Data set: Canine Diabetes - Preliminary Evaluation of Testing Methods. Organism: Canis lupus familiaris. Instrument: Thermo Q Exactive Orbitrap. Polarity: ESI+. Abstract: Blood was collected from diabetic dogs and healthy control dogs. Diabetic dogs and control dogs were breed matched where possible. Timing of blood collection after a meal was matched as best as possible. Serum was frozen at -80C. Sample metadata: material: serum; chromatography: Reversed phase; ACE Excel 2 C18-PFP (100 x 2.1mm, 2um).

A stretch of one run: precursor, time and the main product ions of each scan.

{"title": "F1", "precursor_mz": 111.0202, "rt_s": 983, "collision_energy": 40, "mass_to_charge": [88.0042, 89.0019, 97.0096, 98.0074, 103.0081, 106.0152], "height": [719, 86, 999, 121, 69, 238]}

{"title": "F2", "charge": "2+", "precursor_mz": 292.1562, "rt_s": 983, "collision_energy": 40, "mass_to_charge": [52.5677, 53.1318, 56.5778, 57.0700, 58.8087, 72.6260, 92.0761, 101.7733, 102.3327, 146.5408, 157.7769, 194.9625, 223.8704, 240.0645, 348.6601, 358.4007, 571.1481], "height": [407, 480, 426, 568, 530, 525, 906, 430, 428, 475, 545, 999, 483, 504, 528, 489, 517]}

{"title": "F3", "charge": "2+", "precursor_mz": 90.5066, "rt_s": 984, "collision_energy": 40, "mass_to_charge": [53.3065, 57.1800, 120.7721], "height": [999, 821, 874]}

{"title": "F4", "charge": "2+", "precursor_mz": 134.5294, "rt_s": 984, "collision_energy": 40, "mass_to_charge": [80.9954, 90.0007, 90.5026, 91.0007, 98.5084, 99.0060, 99.5081, 100.0059, 101.5086, 102.5083, 108.0115, 109.0113, 110.5138, 111.5137, 113.0171, 119.9572, 120.9652, 121.9570, 122.9647, 137.9674, 139.9671, 142.9730], "height": [41, 636, 43, 365, 45, 999, 72, 610, 280, 173, 180, 57, 137, 114, 46, 174, 94, 113, 50, 147, 82, 48]}

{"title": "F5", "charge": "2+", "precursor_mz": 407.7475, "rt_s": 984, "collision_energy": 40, "mass_to_charge": [57.0702, 67.0541, 71.0730, 71.0854, 86.0965, 98.9845, 116.9850, 124.9997, 125.8137, 131.0008, 132.9652, 143.0012, 163.0153, 174.9903, 184.0736, 189.0053, 262.2503, 264.2675, 478.3257, 479.3337], "height": [132, 73, 276, 102, 999, 116, 90, 364, 71, 114, 66, 67, 162, 116, 951, 266, 89, 113, 458, 69]}

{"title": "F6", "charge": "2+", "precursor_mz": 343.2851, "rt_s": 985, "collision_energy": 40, "mass_to_charge": [53.1476, 83.3291, 98.9463, 153.3230, 173.2482, 184.0734, 198.5322, 264.2681, 575.4113, 619.6290], "height": [155, 160, 163, 157, 180, 999, 180, 245, 214, 175]}

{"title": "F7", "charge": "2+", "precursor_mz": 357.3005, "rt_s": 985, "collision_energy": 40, "mass_to_charge": [54.0547, 56.0346, 65.0661, 82.0652, 86.0963, 86.5311, 90.8644, 103.4953, 117.2004, 123.5503, 150.2459, 164.6844, 184.0730, 264.2676, 431.6372, 532.6046], "height": [111, 112, 121, 173, 423, 120, 104, 107, 115, 114, 110, 114, 999, 605, 114, 126]}

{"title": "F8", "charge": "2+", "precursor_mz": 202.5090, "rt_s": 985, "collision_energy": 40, "mass_to_charge": [50.3839, 52.8656, 57.9350, 64.0042, 154.2490, 322.9796], "height": [776, 808, 999, 830, 867, 970]}

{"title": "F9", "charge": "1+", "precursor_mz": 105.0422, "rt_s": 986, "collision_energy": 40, "mass_to_charge": [64.0160, 96.0445, 105.0450], "height": [999, 65, 889]}

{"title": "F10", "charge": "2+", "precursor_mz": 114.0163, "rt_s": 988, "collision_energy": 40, "mass_to_charge": [51.4272, 54.0337, 68.4233, 70.0654, 71.0291, 71.0567, 73.0760, 74.0601, 80.0343, 83.0604, 84.4254, 90.0006, 91.0008, 92.0762, 99.0059, 100.0058, 119.9568, 121.5906, 201.6027], "height": [87, 96, 85, 138, 425, 92, 356, 179, 88, 900, 95, 999, 444, 182, 880, 485, 154, 85, 91]}

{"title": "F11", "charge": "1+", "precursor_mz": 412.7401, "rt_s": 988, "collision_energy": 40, "mass_to_charge": [62.9470, 74.9963, 86.0960, 154.7517, 183.4604, 272.4927], "height": [994, 798, 999, 792, 917, 933]}

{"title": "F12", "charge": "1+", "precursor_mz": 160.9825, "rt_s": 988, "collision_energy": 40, "mass_to_charge": [55.0734, 120.0554], "height": [379, 999]}

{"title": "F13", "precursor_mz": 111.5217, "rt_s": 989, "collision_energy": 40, "mass_to_charge": [70.0359, 72.9390, 88.0041, 89.0018, 97.0096, 98.0071], "height": [46, 45, 575, 92, 999, 371]}

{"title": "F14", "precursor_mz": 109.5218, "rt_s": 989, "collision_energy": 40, "mass_to_charge": [68.0496, 69.0448, 71.9402, 74.9976, 77.9987, 84.0026, 86.0065, 87.0039, 96.0092, 98.0134], "height": [40, 181, 90, 281, 35, 222, 66, 999, 305, 134]}

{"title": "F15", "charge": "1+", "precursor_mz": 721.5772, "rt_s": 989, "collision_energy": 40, "mass_to_charge": [61.9497, 86.0966, 103.0345, 124.9998, 183.9041, 184.0734, 397.2750, 634.0808, 721.5690], "height": [138, 292, 146, 175, 147, 918, 999, 168, 828]}

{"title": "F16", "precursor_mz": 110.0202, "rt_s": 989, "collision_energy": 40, "mass_to_charge": [74.9975, 87.0037, 88.0039, 96.0094, 97.0096, 98.0134], "height": [93, 743, 999, 164, 961, 113]}

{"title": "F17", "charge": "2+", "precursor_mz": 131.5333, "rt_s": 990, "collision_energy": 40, "mass_to_charge": [88.0041, 89.0020, 97.0096, 97.5114, 98.0072, 99.5121, 100.5100, 106.0146, 107.0124, 108.5174, 109.5152, 115.9638, 116.9719, 117.9595, 133.9745, 138.9798], "height": [613, 145, 999, 40, 266, 250, 59, 167, 32, 134, 33, 225, 92, 49, 139, 36]}

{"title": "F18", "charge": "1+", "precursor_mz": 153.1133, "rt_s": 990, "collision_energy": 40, "mass_to_charge": [57.9351, 79.9965, 88.0041, 89.0018, 90.0004, 97.0096, 98.0072, 99.0058, 100.0141, 101.0110, 106.0145, 107.0123, 111.0201, 112.0177, 115.9638, 116.9720, 117.9594, 118.9673, 133.9745, 135.9697, 138.9803, 140.9755], "height": [36, 62, 577, 798, 106, 678, 999, 125, 76, 74, 80, 100, 82, 195, 202, 82, 237, 102, 133, 159, 42, 58]}

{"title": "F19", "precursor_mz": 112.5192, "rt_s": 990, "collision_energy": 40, "mass_to_charge": [83.0602, 89.0018, 98.0073, 99.0061], "height": [110, 774, 999, 96]}

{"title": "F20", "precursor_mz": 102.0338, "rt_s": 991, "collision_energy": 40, "mass_to_charge": [59.0607, 60.0447, 61.0398, 61.0479], "height": [295, 999, 71, 47]}

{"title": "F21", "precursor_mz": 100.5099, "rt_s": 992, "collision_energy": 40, "mass_to_charge": [59.0606, 60.0447], "height": [275, 999]}

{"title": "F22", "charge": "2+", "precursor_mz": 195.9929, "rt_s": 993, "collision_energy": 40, "mass_to_charge": [50.9303, 51.9405, 54.0782, 64.1600, 68.9429, 75.6162, 76.3778, 78.1871, 102.9482, 106.3820, 125.9643, 143.9748, 149.9615, 153.3337, 155.9743, 160.4364, 210.6905, 250.1367, 258.6086, 300.6837, 317.7405, 357.9625], "height": [162, 248, 174, 163, 711, 184, 178, 171, 386, 219, 416, 693, 764, 174, 999, 178, 190, 228, 205, 188, 190, 191]}

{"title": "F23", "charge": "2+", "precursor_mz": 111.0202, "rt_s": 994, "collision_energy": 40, "mass_to_charge": [52.2205, 75.8190, 87.0040, 88.0042, 88.5031, 89.0019, 97.0096, 98.0070, 99.5121, 106.0147, 108.5174, 115.9639, 116.9726, 133.9739, 159.7858], "height": [48, 52, 126, 842, 73, 102, 999, 225, 58, 273, 52, 286, 51, 98, 55]}

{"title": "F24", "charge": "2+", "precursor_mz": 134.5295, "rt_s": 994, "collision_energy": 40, "mass_to_charge": [80.9954, 90.0006, 90.5022, 91.0004, 94.0399, 98.5084, 99.0060, 99.5077, 100.0058, 101.5085, 102.5083, 108.0111, 109.0110, 110.5138, 111.5135, 113.0168, 119.9573, 120.9649, 121.9571, 122.9647, 137.9677, 139.9673], "height": [47, 526, 44, 313, 42, 39, 999, 65, 607, 253, 144, 137, 96, 136, 93, 39, 183, 78, 100, 42, 162, 89]}

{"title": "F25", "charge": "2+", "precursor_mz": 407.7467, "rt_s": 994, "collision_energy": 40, "mass_to_charge": [57.0702, 71.0728, 82.0651, 86.0963, 98.9841, 117.7721, 124.9997, 130.9996, 141.6878, 157.6526, 163.0154, 174.9895, 183.0322, 184.0733, 189.0060, 262.2520, 264.2679, 307.5493, 337.1674, 478.3300, 544.4655, 776.8079], "height": [133, 92, 109, 999, 102, 78, 444, 110, 81, 84, 128, 115, 81, 942, 156, 80, 105, 79, 100, 467, 80, 79]}

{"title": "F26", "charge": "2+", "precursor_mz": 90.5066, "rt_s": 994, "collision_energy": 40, "mass_to_charge": [65.6362, 72.8033, 75.3580, 92.0828, 105.8762, 131.8771, 137.2881], "height": [259, 226, 279, 999, 237, 281, 257]}

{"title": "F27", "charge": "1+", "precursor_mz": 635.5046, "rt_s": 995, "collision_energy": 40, "mass_to_charge": [92.0836, 144.1446, 228.8772, 228.9892, 301.2381, 319.8944, 350.1138, 378.7754, 468.3491, 533.9459, 635.5004], "height": [267, 187, 192, 252, 214, 228, 239, 242, 204, 238, 999]}

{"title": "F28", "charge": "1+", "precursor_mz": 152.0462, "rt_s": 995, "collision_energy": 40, "mass_to_charge": [78.9988, 88.0041, 89.0018, 97.0096, 98.0072, 100.0143, 106.0146, 111.0202, 112.0178, 115.9638, 116.9719, 117.9595, 133.9745, 135.9696, 138.9798], "height": [49, 839, 211, 999, 253, 36, 102, 140, 35, 235, 87, 61, 166, 42, 53]}

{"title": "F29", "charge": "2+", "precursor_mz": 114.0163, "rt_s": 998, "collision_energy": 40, "mass_to_charge": [51.6109, 69.0701, 71.0291, 73.0760, 74.0600, 83.0605, 90.0005, 91.0007, 92.0754, 99.0058, 100.0055, 105.5497, 119.9572, 121.9664, 131.5901, 137.9673, 165.0435, 182.1755], "height": [127, 129, 489, 133, 535, 858, 328, 873, 154, 999, 669, 137, 142, 209, 126, 166, 129, 146]}

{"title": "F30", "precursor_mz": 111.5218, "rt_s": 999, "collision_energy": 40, "mass_to_charge": [88.0041, 89.0014, 91.0115, 92.0828, 97.0094, 98.0073, 106.0147], "height": [744, 109, 105, 361, 999, 645, 114]}
